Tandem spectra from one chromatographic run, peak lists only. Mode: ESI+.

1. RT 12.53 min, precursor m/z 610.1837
607.6765 ... 12%; 606.6429 ... 12%; 541.0229 ... 16%; 539.0551 ... 13%; 491.0555 ... 15%; 419.9922 ... 13%; 402.9865 ... 14%; 399.2184 ... 17%; 357.0748 ... 22%; 356.0732 ... 38%; 355.0711 ... 100%; 344.9793 ... 28%; 326.9643 ... 17%; 324.3134 ... 13%; 313.8494 ... 13%; 300.0606 ... 35%; 299.0589 ... 52%; 287.0012 ... 16%; 286.3120 ... 15%; 286.0019 ... 12%; 285.0084 ... 76%; 281.0475 ... 21%; 267.0217 ... 16%; 266.9933 ... 22%; 239.0933 ... 23%; 228.2257 ... 17%; 222.0935 ... 14%; 221.0841 ... 35%; 167.0601 ... 14%; 151.0380 ... 13%; 150.0400 ... 15%; 147.0621 ... 13%; 147.0194 ... 15%; 109.1025 ... 16%; 106.9640 ... 17%; 45.0090 ... 13%

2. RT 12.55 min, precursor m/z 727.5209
727.5201 ... 100%; 723.6464 ... 11%; 722.9621 ... 11%; 699.5181 ... 16%; 698.4956 ... 11%; 697.5856 ... 11%; 697.5098 ... 32%; 685.4351 ... 23%; 682.6256 ... 13%; 667.7292 ... 13%; 664.5739 ... 11%; 619.5154 ... 12%; 589.5447 ... 12%; 582.4925 ... 15%; 560.5021 ... 16%; 542.4829 ... 14%; 458.2493 ... 11%; 453.3705 ... 15%; 441.2941 ... 11%; 425.3839 ... 12%; 425.3060 ... 11%; 425.0355 ... 12%; 409.2388 ... 13%; 395.2747 ... 18%; 369.0006 ... 13%; 315.2266 ... 11%; 313.6636 ... 11%; 298.9688 ... 12%; 260.1644 ... 11%; 226.9457 ... 11%; 225.1525 ... 12%; 155.0493 ... 12%; 151.1637 ... 11%; 142.0918 ... 10%; 97.0608 ... 11%; 69.8919 ... 14%

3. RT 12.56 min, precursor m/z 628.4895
626.7154 ... 15%; 626.5780 ... 10%; 588.5243 ... 10%; 575.5328 ... 9%; 575.4804 ... 9%; 562.5047 ... 30%; 561.5053 ... 36%; 560.5024 ... 100%; 560.3359 ... 13%; 522.5784 ... 11%; 513.4304 ... 12%; 510.3631 ... 13%; 508.4518 ... 9%; 495.1998 ... 11%; 436.2599 ... 9%; 430.0166 ... 12%; 429.1189 ... 10%; 426.4259 ... 13%; 359.9232 ... 10%; 355.0747 ... 13%; 314.2681 ... 14%; 313.2723 ... 9%; 287.0060 ... 10%; 281.2995 ... 11%; 266.2953 ... 14%; 256.9552 ... 12%; 229.1449 ... 15%; 211.0945 ... 13%; 205.1164 ... 15%; 204.9789 ... 20%; 176.0740 ... 17%; 162.0549 ... 13%; 160.9989 ... 16%; 158.9623 ... 12%; 124.0882 ... 12%; 95.0909 ... 19%

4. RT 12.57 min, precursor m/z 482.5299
482.5338 ... 49%; 480.7927 ... 7%; 480.5493 ... 100%; 465.5294 ... 6%; 464.5221 ... 21%; 445.0984 ... 7%; 443.9501 ... 6%; 443.2300 ... 8%; 441.3028 ... 7%; 399.7402 ... 9%; 385.1623 ... 8%; 366.1540 ... 7%; 357.2057 ... 9%; 340.6937 ... 8%; 338.1118 ... 5%; 325.3714 ... 6%; 290.0553 ... 6%; 287.3330 ... 7%; 287.3026 ... 7%; 286.3051 ... 6%; 282.3149 ... 7%; 270.2874 ... 5%; 258.2828 ... 7%; 258.2475 ... 6%; 256.2931 ... 6%; 256.2675 ... 8%; 255.9780 ... 6%; 255.2883 ... 7%; 254.2866 ... 13%; 231.2515 ... 9%; 230.2429 ... 6%; 226.2528 ... 9%; 212.2370 ... 6%; 170.1840 ... 6%; 135.0050 ... 8%; 99.1163 ... 6%

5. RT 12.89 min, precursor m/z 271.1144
256.2672 ... 14%; 256.1081 ... 13%; 243.1288 ... 15%; 233.1018 ... 14%; 231.1422 ... 22%; 230.1424 ... 46%; 228.1150 ... 12%; 224.0977 ... 6%; 223.0870 ... 12%; 215.1250 ... 13%; 214.1465 ... 15%; 214.0856 ... 11%; 213.1196 ... 7%; 200.1353 ... 13%; 191.1330 ... 15%; 189.1075 ... 9%; 187.0791 ... 10%; 183.1063 ... 12%; 172.0847 ... 25%; 171.0978 ... 10%; 162.1031 ... 12%; 161.0694 ... 10%; 149.0902 ... 17%; 149.0716 ... 28%; 148.0876 ... 100%; 147.0806 ... 15%; 146.0956 ... 9%; 146.0692 ... 15%; 145.0714 ... 14%; 136.0810 ... 12%; 131.0932 ... 17%; 124.0859 ... 26%; 115.0814 ... 10%; 107.0773 ... 11%; 104.0505 ... 10%; 91.0542 ... 15%

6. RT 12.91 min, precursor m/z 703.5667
703.5737 ... 12%; 701.3989 ... 11%; 700.4358 ... 11%; 687.5588 ... 11%; 663.4573 ... 14%; 658.4509 ... 10%; 618.6210 ... 11%; 618.5400 ... 16%; 597.4368 ... 12%; 559.4714 ... 13%; 526.9192 ... 10%; 491.0868 ... 11%; 487.2837 ... 10%; 481.4040 ... 14%; 373.9136 ... 11%; 358.2897 ... 11%; 339.2837 ... 12%; 320.0626 ... 13%; 319.9666 ... 10%; 310.2628 ... 11%; 284.1588 ... 10%; 282.2854 ... 10%; 281.2610 ... 12%; 261.9838 ... 12%; 210.0575 ... 11%; 193.1876 ... 12%; 184.8903 ... 11%; 184.0715 ... 100%; 172.0941 ... 11%; 166.0960 ... 18%; 165.0026 ... 11%; 132.0866 ... 11%; 128.0311 ... 10%; 109.0958 ... 12%; 86.0981 ... 12%; 66.0615 ... 10%

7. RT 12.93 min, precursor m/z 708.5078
706.5355 ... 20%; 705.5548 ... 21%; 667.6066 ... 6%; 665.4738 ... 11%; 664.4569 ... 22%; 663.4452 ... 48%; 641.4977 ... 7%; 609.3835 ... 18%; 608.4565 ... 10%; 608.3915 ... 63%; 607.3860 ... 100%; 602.4514 ... 7%; 552.3320 ... 24%; 551.4123 ... 8%; 551.3283 ... 48%; 548.5324 ... 6%; 499.8343 ... 8%; 497.2662 ... 7%; 497.1403 ... 7%; 496.2693 ... 8%; 495.2640 ... 49%; 473.4035 ... 9%; 464.2059 ... 7%; 441.2076 ... 7%; 439.2066 ... 11%; 293.8709 ... 7%; 285.9409 ... 6%; 278.2453 ... 6%; 265.2468 ... 6%; 211.0700 ... 7%; 184.0726 ... 14%; 175.0298 ... 6%; 162.0437 ... 6%; 161.1366 ... 9%; 121.0657 ... 12%; 111.0877 ... 7%

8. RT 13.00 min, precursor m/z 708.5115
706.6935 ... 3%; 706.5516 ... 5%; 705.5290 ... 6%; 704.7713 ... 3%; 693.2772 ... 4%; 666.4764 ... 4%; 665.4615 ... 5%; 664.4589 ... 41%; 663.4531 ... 62%; 643.5249 ... 5%; 609.4009 ... 14%; 608.3935 ... 39%; 607.3909 ... 100%; 587.6082 ... 4%; 570.3320 ... 4%; 553.3396 ... 9%; 552.3333 ... 33%; 551.4336 ... 3%; 551.3272 ... 61%; 550.6935 ... 3%; 496.2712 ... 13%; 495.2655 ... 59%; 494.8546 ... 3%; 494.3285 ... 3%; 439.3459 ... 3%; 439.2026 ... 8%; 418.0902 ... 4%; 411.3002 ... 3%; 406.7412 ... 3%; 375.2663 ... 4%; 309.1278 ... 3%; 302.0425 ... 4%; 286.1141 ... 3%; 253.2530 ... 3%; 184.0802 ... 5%; 128.1016 ... 3%

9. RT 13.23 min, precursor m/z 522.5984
522.5980 ... 100%; 520.1367 ... 3%; 519.3029 ... 6%; 507.7396 ... 4%; 501.6082 ... 4%; 467.5301 ... 4%; 462.2454 ... 6%; 443.2298 ... 4%; 432.4197 ... 4%; 430.9452 ... 3%; 344.1808 ... 4%; 339.1762 ... 5%; 334.2192 ... 5%; 319.1515 ... 4%; 297.8564 ... 5%; 270.1631 ... 5%; 268.9555 ... 5%; 244.8524 ... 7%; 243.1353 ... 6%; 243.1012 ... 6%; 240.2735 ... 5%; 232.9049 ... 5%; 229.1071 ... 4%; 216.0622 ... 5%; 203.1135 ... 4%; 200.8787 ... 6%; 194.1018 ... 6%; 192.9155 ... 5%; 184.8889 ... 4%; 184.0735 ... 5%; 182.8860 ... 4%; 178.9210 ... 7%; 134.0228 ... 5%; 124.0883 ... 5%; 123.0806 ... 5%; 110.0976 ... 5%

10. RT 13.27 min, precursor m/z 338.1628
336.1917 ... 18%; 336.0496 ... 12%; 336.0023 ... 11%; 319.1642 ... 28%; 298.1630 ... 23%; 296.1527 ... 100%; 295.1657 ... 16%; 279.1406 ... 15%; 278.1476 ... 12%; 277.1243 ... 11%; 254.1397 ... 15%; 239.1101 ... 18%; 236.8745 ... 16%; 230.1342 ... 16%; 229.1522 ... 11%; 225.1127 ... 17%; 218.1741 ... 15%; 214.1409 ... 14%; 214.0947 ... 14%; 213.1129 ... 12%; 197.8502 ... 14%; 189.1133 ... 13%; 177.1042 ... 19%; 172.0860 ... 12%; 167.0014 ... 15%; 163.0815 ... 12%; 160.8375 ... 11%; 148.0853 ... 16%; 147.0922 ... 14%; 137.8609 ... 11%; 124.0890 ... 25%; 110.0704 ... 14%; 107.0625 ... 40%; 106.0637 ... 12%; 104.0547 ... 19%; 99.0589 ... 14%

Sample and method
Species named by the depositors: Homo sapiens
Mass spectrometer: maXis
Preparation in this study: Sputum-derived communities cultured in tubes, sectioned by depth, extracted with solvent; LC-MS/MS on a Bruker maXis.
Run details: treatment: tobramycin; material: sputum culture section
Study: 3D WinCF Tubes
MassIVE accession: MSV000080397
